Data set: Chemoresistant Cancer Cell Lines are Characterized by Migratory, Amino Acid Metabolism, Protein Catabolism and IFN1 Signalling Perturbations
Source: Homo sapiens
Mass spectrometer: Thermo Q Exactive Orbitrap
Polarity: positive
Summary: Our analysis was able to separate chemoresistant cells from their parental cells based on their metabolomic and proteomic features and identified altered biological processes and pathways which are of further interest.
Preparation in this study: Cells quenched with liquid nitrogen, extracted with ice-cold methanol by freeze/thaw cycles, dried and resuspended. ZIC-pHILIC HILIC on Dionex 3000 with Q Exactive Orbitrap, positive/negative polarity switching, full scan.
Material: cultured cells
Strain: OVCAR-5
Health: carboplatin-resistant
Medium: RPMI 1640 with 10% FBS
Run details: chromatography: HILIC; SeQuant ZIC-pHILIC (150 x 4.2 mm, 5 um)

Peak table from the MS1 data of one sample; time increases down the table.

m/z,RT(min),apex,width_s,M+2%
240.794,31.44,8.6e5,31,-
144.959,31.49,2.8e6,11,-
145.008,31.49,1.2e6,12,-
146.957,31.49,1.0e6,5,-
147.003,31.56,1.4e6,11,-
145.030,31.58,1.9e6,20,-
145.004,31.59,3.3e6,14,-
597.641,31.59,6.0e5,5,-
168.069,31.61,8.5e5,9,-
351.752,31.62,7.5e5,36,-
340.281,31.62,7.3e5,17,-
424.742,31.62,6.6e5,28,-
133.960,31.62,5.6e5,10,-
233.939,31.64,9.2e5,12,-
149.023,31.64,6.4e5,33,-
331.127,31.64,6.2e5,11,-
331.254,31.67,6.8e5,26,-
145.000,31.70,3.3e6,5,-
145.008,31.70,1.5e6,7,-
340.782,31.70,6.1e5,11,-
287.815,31.73,5.8e5,24,-
144.963,31.79,1.6e6,4,-
144.103,31.79,8.7e5,12,-
145.869,31.79,7.3e5,17,-
326.823,31.79,6.0e5,10,-
144.956,31.84,8.1e5,14,-
147.025,31.84,5.9e5,10,-
146.956,31.85,8.5e5,13,-
